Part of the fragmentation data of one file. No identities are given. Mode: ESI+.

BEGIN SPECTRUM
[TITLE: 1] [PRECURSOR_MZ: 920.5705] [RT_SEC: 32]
#peak_mz|abundance
439.2445|80
459.2845|89
609.4022|98
729.7259|93
811.4968|100
END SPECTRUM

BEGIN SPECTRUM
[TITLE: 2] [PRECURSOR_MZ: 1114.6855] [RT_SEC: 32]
#peak_mz|abundance
547.3360|86
733.4829|100
766.4810|97
END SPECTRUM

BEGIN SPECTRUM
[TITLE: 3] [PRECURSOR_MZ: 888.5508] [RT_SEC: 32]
#peak_mz|abundance
436.3240|84
659.8585|86
666.6932|84
829.0337|100
END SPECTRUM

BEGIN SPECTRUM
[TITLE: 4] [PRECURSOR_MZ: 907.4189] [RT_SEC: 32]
#peak_mz|abundance
426.9948|76
441.2705|100
525.9644|90
699.3954|97
END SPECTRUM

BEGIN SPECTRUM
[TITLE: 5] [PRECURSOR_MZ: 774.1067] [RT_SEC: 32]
#peak_mz|abundance
437.2950|69
769.6166|100
770.4063|85
END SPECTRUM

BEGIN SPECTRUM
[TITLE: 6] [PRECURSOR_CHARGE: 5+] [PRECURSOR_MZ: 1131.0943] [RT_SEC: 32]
#peak_mz|abundance
495.7876|58
664.6091|58
685.3658|64
1035.7089|67
1097.1516|74
1876.6597|88
2963.2356|94
3617.6592|100
END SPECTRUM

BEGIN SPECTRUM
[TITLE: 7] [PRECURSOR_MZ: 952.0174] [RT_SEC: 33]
#peak_mz|abundance
680.6238|100
END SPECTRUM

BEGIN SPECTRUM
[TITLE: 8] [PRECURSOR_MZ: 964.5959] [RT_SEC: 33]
#peak_mz|abundance
441.1166|78
535.0933|89
755.6259|100
813.3196|87
END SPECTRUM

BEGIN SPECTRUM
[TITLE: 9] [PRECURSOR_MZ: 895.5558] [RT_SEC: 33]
#peak_mz|abundance
966.0048|64
1142.2784|64
1682.9371|72
4542.8770|100
END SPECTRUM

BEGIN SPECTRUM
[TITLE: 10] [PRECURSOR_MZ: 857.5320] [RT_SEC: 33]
#peak_mz|abundance
432.0757|99
547.7136|96
598.7322|100
END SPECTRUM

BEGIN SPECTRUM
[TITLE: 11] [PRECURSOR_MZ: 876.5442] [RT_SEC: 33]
#peak_mz|abundance
447.8676|91
456.6790|98
457.9370|84
616.9238|82
747.4401|100
END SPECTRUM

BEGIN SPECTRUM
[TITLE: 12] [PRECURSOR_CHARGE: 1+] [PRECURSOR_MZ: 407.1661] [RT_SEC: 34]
#peak_mz|abundance
52.3840|48
53.3599|48
60.0783|47
61.3670|56
63.4956|53
77.1824|61
91.3751|100
97.0284|84
128.3086|64
169.4073|69
235.0432|60
END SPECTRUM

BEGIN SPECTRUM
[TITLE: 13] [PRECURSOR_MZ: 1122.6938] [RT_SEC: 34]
#peak_mz|abundance
416.4327|76
425.0017|93
566.4151|100
1032.0699|92
END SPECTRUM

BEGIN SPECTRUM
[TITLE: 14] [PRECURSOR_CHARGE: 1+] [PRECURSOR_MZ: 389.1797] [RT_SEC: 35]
#peak_mz|abundance
56.0620|5
57.0193|5
104.1071|30
162.9909|5
175.0687|5
214.0067|83
215.0100|6
242.0011|27
258.1098|82
271.9649|100
272.9675|8
273.9634|55
280.3516|7
380.8446|5
END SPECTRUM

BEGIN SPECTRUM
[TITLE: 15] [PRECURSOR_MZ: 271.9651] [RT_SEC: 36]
#peak_mz|abundance
214.0063|100
271.9648|18
END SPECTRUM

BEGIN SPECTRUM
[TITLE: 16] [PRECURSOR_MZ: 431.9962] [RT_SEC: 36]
#peak_mz|abundance
90.9767|7
158.9642|12
159.9674|5
160.0349|4
226.9514|12
227.9549|11
374.0371|100
END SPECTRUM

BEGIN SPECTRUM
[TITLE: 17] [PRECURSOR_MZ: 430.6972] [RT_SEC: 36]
#peak_mz|abundance
90.9767|36
158.9641|63
226.9515|100
END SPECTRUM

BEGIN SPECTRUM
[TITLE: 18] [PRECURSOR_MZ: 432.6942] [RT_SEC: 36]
#peak_mz|abundance
90.9767|27
104.1070|21
112.8961|4
158.9639|33
159.9671|5
160.9678|4
198.9747|10
221.0182|18
226.9513|41
227.9558|19
228.0374|12
228.9555|23
280.0919|76
296.0235|12
328.8520|4
365.0682|6
374.0368|100
375.0393|34
END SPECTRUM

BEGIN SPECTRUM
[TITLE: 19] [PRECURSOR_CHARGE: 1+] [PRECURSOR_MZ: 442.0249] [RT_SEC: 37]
#peak_mz|abundance
374.0367|100
END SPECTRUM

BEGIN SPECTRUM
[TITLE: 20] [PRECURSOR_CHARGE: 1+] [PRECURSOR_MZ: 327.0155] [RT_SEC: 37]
#peak_mz|abundance
106.9507|4
122.9247|19
191.0404|100
END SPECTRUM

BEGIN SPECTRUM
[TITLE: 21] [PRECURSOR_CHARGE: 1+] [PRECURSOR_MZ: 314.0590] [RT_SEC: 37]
#peak_mz|abundance
62.9821|5
134.0190|6
140.0686|16
152.9963|4
177.0242|4
177.9916|5
178.0253|27
186.9122|16
186.9360|10
195.9958|100
214.0060|39
229.9791|16
238.0065|19
245.9540|66
246.0098|16
246.8678|25
256.0166|57
314.0597|94
END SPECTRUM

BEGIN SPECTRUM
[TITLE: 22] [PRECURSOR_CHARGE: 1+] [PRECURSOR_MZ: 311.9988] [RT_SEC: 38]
#peak_mz|abundance
164.9301|23
168.9638|16
176.0094|8
176.0290|14
176.0411|22
176.0657|56
184.9378|77
214.0062|5
228.0371|25
244.0111|100
244.8711|5
252.9255|3
311.9993|4
END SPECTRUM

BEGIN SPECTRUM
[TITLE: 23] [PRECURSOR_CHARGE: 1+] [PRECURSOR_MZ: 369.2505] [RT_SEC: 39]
#peak_mz|abundance
58.0625|1
58.9836|1
66.9610|1
78.9213|1
84.0809|3
84.9724|1
96.9220|16
164.9298|2
232.8961|2
241.1543|5
242.0509|1
254.9005|2
274.3152|1
296.0614|2
304.8364|2
369.2495|100
END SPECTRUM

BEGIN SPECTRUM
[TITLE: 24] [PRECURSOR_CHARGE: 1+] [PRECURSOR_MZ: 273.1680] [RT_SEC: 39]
#peak_mz|abundance
273.1670|100
END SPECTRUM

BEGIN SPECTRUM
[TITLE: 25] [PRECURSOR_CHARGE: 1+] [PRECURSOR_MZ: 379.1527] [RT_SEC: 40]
#peak_mz|abundance
50.0777|7
53.0541|7
106.9506|11
110.1285|10
174.9388|9
244.0096|11
250.0027|9
379.1508|100
END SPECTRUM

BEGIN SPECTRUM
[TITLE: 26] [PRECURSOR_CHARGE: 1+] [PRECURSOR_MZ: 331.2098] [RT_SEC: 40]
#peak_mz|abundance
98.9841|2
107.9152|1
210.1842|1
219.0840|1
313.0641|1
331.2091|100
END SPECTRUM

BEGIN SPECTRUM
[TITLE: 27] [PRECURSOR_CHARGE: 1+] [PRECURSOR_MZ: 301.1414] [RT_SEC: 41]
#peak_mz|abundance
56.0850|2
164.9292|3
175.2030|2
180.9041|34
209.1752|2
282.8525|4
301.1403|100
END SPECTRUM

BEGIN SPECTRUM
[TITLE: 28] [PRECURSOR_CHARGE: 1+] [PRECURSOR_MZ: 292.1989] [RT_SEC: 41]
#peak_mz|abundance
118.0863|100
175.1190|59
END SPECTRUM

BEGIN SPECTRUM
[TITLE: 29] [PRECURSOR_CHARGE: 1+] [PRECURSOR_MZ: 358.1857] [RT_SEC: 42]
#peak_mz|abundance
175.1190|7
184.0734|100
END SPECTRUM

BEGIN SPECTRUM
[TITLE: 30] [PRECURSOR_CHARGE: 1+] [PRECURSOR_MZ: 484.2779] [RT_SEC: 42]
#peak_mz|abundance
77.8813|2
83.9201|2
97.8885|2
264.1306|2
351.2391|8
369.2478|2
484.2769|100
END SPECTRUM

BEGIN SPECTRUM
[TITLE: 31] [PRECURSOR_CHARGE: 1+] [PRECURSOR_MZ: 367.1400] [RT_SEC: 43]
#peak_mz|abundance
104.1070|56
184.0733|100
367.1394|9
END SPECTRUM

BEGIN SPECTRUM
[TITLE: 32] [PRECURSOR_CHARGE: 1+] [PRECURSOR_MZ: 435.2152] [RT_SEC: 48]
#peak_mz|abundance
81.9521|5
94.0888|4
379.1057|7
409.9179|5
435.2138|100
END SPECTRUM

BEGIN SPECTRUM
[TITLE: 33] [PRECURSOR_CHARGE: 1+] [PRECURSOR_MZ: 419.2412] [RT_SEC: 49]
#peak_mz|abundance
87.9201|1
99.9198|1
124.1376|1
126.9081|1
212.9496|1
419.2403|100
END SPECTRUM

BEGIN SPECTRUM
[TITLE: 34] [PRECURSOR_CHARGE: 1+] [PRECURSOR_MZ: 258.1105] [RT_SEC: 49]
#peak_mz|abundance
104.1070|100
125.0000|3
184.0734|4
258.1109|42
END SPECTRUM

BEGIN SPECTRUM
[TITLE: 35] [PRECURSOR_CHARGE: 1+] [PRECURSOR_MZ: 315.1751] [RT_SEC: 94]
#peak_mz|abundance
91.0542|10
117.0700|100
END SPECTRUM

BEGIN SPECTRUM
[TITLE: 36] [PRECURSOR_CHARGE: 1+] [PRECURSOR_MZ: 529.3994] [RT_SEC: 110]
#peak_mz|abundance
104.1071|24
184.0734|100
511.3880|4
529.3992|13
END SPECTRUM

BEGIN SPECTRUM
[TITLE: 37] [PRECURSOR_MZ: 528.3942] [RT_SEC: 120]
#peak_mz|abundance
95.0421|6
104.1071|75
125.9934|5
184.0735|100
198.8652|5
201.8632|5
409.2754|5
528.3917|30
END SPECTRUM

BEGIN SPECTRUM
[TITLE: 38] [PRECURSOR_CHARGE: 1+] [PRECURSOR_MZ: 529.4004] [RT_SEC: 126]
#peak_mz|abundance
104.1071|96
105.9856|6
184.0734|100
511.3869|26
529.3991|39
END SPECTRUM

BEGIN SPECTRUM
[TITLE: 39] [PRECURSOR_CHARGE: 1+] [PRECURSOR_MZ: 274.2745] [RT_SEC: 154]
#peak_mz|abundance
104.1188|1
139.1804|1
154.3490|1
274.2739|100
END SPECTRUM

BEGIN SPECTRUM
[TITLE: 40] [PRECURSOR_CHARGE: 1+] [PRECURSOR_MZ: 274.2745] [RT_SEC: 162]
#peak_mz|abundance
202.4395|1
216.7799|1
270.8751|1
274.2737|100
END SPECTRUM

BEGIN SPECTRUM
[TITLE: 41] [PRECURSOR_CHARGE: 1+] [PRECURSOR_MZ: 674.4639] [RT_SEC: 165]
#peak_mz|abundance
59.9505|41
69.0382|40
206.1581|52
267.1211|95
323.1862|100
359.3773|67
406.8672|59
433.1832|73
471.2355|70
527.3030|70
END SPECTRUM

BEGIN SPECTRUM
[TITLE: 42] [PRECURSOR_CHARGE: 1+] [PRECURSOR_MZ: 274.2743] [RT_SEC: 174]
#peak_mz|abundance
68.9237|1
102.0181|1
274.2741|100
END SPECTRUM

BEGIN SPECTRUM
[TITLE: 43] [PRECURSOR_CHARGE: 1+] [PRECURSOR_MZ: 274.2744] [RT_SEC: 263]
#peak_mz|abundance
256.2633|1
274.2740|100
END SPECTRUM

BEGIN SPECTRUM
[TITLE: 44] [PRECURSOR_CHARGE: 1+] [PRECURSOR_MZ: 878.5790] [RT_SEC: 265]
#peak_mz|abundance
415.1732|84
471.2361|100
527.2997|43
563.2220|34
581.2355|31
583.3702|33
610.7493|24
619.2896|41
END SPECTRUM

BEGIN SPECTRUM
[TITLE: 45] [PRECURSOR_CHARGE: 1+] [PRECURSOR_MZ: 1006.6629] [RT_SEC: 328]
#peak_mz|abundance
321.1323|23
377.1939|52
415.1733|69
469.1845|21
471.2361|41
487.1940|65
525.2437|42
527.2964|24
543.2571|59
563.2275|16
581.3084|49
599.3204|55
635.2500|100
653.2597|85
675.3527|16
691.3056|55
709.3295|30
747.3596|21
END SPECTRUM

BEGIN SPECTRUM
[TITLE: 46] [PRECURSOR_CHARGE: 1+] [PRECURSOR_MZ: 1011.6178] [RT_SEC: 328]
#peak_mz|abundance
100.9966|2
115.9973|2
196.8034|2
222.0907|2
222.9731|2
356.6891|2
945.3722|3
962.5891|2
1011.6167|100
END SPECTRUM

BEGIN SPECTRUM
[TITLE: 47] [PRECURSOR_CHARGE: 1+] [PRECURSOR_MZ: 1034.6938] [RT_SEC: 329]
#peak_mz|abundance
146.4682|78
344.1339|100
350.9301|100
END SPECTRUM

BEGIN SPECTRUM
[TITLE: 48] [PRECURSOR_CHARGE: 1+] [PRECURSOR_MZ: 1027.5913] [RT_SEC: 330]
#peak_mz|abundance
120.0443|11
189.2100|11
303.8217|12
410.4074|12
443.7641|13
1027.5911|100
END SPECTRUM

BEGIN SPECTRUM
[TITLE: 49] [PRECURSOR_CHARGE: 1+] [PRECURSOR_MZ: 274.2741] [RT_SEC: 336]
#peak_mz|abundance
274.2740|100
END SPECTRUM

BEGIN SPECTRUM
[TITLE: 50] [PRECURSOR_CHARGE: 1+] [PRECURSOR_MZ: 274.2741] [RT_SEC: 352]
#peak_mz|abundance
79.9709|1
274.2740|100
END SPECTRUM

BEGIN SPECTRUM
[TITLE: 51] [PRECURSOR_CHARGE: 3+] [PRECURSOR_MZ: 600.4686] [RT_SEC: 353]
#peak_mz|abundance
133.0855|24
171.7486|4
177.1123|9
197.1968|5
221.1385|6
279.9963|5
284.8895|8
379.2970|5
386.8390|24
390.2926|6
404.8471|100
409.6743|5
415.2523|36
834.7188|6
1086.7566|7
1695.5775|7
1794.6545|8
END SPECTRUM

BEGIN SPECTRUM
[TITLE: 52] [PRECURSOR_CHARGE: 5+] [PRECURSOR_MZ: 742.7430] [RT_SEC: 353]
#peak_mz|abundance
292.3823|6
528.7765|64
541.9587|7
546.7889|100
644.7671|30
873.5292|8
1248.0232|8
2117.5491|10
2629.7209|12
END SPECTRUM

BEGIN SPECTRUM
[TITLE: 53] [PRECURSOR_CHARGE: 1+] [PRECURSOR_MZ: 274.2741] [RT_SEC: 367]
#peak_mz|abundance
206.6922|1
274.2739|100
END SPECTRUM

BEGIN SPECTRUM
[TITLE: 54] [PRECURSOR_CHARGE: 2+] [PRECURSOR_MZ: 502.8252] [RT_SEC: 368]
#peak_mz|abundance
88.1121|14
107.6449|3
164.9298|33
189.6777|3
266.8779|17
284.8885|55
306.8688|14
320.6807|5
368.8257|28
372.9299|3
378.7586|3
382.8662|4
386.8369|100
404.8473|84
540.7025|3
656.2083|3
928.2540|4
942.2123|4
END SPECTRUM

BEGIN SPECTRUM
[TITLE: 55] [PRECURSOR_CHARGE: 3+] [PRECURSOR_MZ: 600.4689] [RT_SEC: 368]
#peak_mz|abundance
133.0854|28
177.1117|12
194.2761|4
198.2711|4
218.1488|4
246.9265|5
285.7508|5
315.8299|7
320.6532|4
386.8365|26
404.8476|100
415.2062|6
415.2498|44
600.4692|8
605.1580|6
875.6359|6
END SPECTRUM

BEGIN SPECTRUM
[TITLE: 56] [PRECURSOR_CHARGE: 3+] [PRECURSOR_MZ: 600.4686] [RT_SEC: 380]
#peak_mz|abundance
124.1169|4
133.0856|12
143.0690|4
171.6068|4
177.1116|10
201.6868|4
238.5267|5
284.8886|9
386.8386|39
404.8470|100
415.2541|42
502.2471|7
541.6091|6
549.2070|7
556.9695|6
633.4219|6
736.9670|7
941.0955|7
END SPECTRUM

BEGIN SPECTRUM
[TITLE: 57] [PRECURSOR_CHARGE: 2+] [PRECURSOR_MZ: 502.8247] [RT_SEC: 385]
#peak_mz|abundance
88.1123|20
106.8241|4
111.6825|3
119.7326|3
128.3971|3
164.9300|32
234.3254|4
266.8784|17
284.8892|58
306.8706|7
368.8253|23
386.7874|5
386.8368|100
404.8472|79
777.2219|4
END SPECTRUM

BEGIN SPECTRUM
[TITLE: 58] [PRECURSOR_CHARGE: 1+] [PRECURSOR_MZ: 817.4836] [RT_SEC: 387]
#peak_mz|abundance
59.0495|12
119.9438|9
225.0276|11
291.2484|10
460.1924|9
514.4569|43
544.3552|11
599.2349|13
638.4525|100
697.5208|61
END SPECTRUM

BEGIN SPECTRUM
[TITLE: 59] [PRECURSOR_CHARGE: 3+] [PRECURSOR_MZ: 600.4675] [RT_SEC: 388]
#peak_mz|abundance
133.0856|12
133.4793|4
177.1123|11
251.2591|5
255.2272|5
296.3191|6
299.0227|6
301.6999|5
319.8353|5
386.8369|27
404.8474|100
415.2545|43
446.5272|6
523.7755|7
528.6948|7
600.4693|10
657.6006|7
726.8708|6
END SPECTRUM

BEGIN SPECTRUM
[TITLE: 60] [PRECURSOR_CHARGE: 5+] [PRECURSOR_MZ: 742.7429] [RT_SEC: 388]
#peak_mz|abundance
272.4075|6
457.7863|7
528.7795|61
546.7870|100
595.4868|8
608.7430|14
776.3760|8
963.7321|8
1401.7783|9
1534.4495|10
1598.5894|12
1848.3323|10
3230.3030|12
3479.0991|15
END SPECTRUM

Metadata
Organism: Homo sapiens
Acquired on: Thermo Q Exactive Orbitrap
Preparation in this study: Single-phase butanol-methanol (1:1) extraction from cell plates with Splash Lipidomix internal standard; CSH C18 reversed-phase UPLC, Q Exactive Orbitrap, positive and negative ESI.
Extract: butanol-methanol (1:1)
Method: positive polarity, reversed-phase C18
Strain: LNCaP AI
Material: LNCaP AI cells
Sample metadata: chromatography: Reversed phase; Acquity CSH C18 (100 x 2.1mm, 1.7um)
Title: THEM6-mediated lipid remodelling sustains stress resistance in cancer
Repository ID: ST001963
